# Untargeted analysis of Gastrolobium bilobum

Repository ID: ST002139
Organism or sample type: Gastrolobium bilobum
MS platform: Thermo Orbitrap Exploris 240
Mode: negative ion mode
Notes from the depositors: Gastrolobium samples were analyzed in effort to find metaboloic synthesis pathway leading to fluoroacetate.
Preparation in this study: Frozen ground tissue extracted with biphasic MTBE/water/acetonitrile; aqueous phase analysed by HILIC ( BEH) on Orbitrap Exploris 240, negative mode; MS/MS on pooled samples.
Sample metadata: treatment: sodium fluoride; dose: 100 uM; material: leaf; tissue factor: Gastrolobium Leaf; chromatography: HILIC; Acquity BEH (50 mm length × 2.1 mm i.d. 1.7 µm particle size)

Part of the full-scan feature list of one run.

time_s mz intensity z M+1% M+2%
32 145.051 1.8e5 - - -
32 300.109 1.2e5 - - -
32 363.105 9.3e4 - - -
32 157.051 6.9e4 - - -
32 185.866 6.6e4 - - -
33 197.890 1.2e5 - - -
33 191.855 1.1e5 - - -
33 356.107 8.8e4 - - -
33 163.929 5.2e4 - - -
33 289.072 9.1e4 - - -
33 447.134 5.8e4 - - -
33 302.088 6.6e4 - - -
33 50.022 5.3e4 - - -
34 142.929 8.4e4 - - -
34 449.186 5.6e5 - - -
34 421.164 3.0e5 - - -
34 499.180 1.7e5 - - -
34 239.093 1.4e5 1 18 -
34 175.981 7.8e4 - - -
34 98.939 7.5e4 - - -
34 357.098 3.2e5 1 24 -
34 423.161 9.4e4 - - -
34 314.013 9.3e4 - - -
34 136.863 6.9e4 - - -
35 213.880 5.6e4 - - -
35 354.104 5.9e4 - - -
35 191.932 5.7e4 - - -
35 389.135 1.3e5 - - -
35 167.837 7.2e4 - - -
35 233.929 1.8e5 - - -
35 134.865 1.2e5 - - -
35 169.834 8.7e4 - - -
35 275.906 6.6e4 - - -
35 117.019 5.5e4 - - -
36 247.963 4.4e5 - - -
36 132.868 1.5e5 - - -
36 379.161 1.3e5 - - -
36 253.031 1.1e5 - - -
36 99.926 7.5e4 - - -
36 349.867 6.1e4 - - -
36 201.958 2.0e5 - - -
36 171.066 1.5e5 - - -
36 129.976 1.4e5 - - -
36 171.030 8.2e4 - - -
36 214.109 7.8e4 - - -
36 190.077 7.7e4 - - -
36 382.162 6.7e4 - - -
36 193.035 5.6e4 - - -
36 187.942 6.3e5 - - -
36 173.963 4.3e5 - - -
36 229.937 3.6e5 - - -
36 191.073 2.9e5 - - -
36 396.151 2.5e5 1 19 -
36 161.046 1.4e5 - - -
36 318.980 9.8e4 - - -
36 221.964 8.3e4 - - -
36 297.153 8.2e4 - - -
36 102.949 7.3e4 - - -
36 258.171 7.3e4 - - -
36 293.176 6.4e4 - - -
36 186.934 5.6e4 - - -
36 369.132 5.4e4 - - -
36 247.999 3.5e5 1 11 -
36 157.968 2.7e5 - - -
36 185.963 1.8e5 - - -
36 311.169 1.4e5 1 27 -
36 80.975 1.4e5 - - -
36 173.046 1.2e5 - - -
36 165.023 8.5e4 - - -
36 217.108 7.7e4 - - -
36 174.963 5.1e4 - - -
36 162.839 2.0e5 - - -
36 190.965 2.0e5 - - -
36 387.130 1.3e5 - - -
36 87.009 6.5e4 - - -
36 185.082 3.2e5 1 9 -
36 386.212 2.6e5 - - -
36 129.056 9.9e4 - - -
36 50.022 9.6e4 - - -
36 245.984 8.8e4 - - -
36 449.207 6.6e4 - - -
37 423.179 5.5e5 1 22 -
37 404.120 1.3e5 - - -
37 192.929 8.0e4 - - -
37 189.932 6.0e4 - - -
37 174.059 2.9e5 - - -
37 188.950 7.0e4 - - -
37 201.077 6.6e4 - - -
37 168.989 6.6e4 - - -
37 207.051 5.2e4 - - -
37 68.996 1.0e5 - - -
37 146.939 4.3e5 - - -
37 388.089 1.7e5 1 18 -
37 171.947 9.3e4 - - -
37 375.166 8.7e4 - - -
37 377.182 7.5e4 - - -
37 392.156 7.2e4 - - -
37 387.215 5.5e4 - - -
37 501.196 1.9e5 1 28 -
37 425.176 1.6e5 - - -
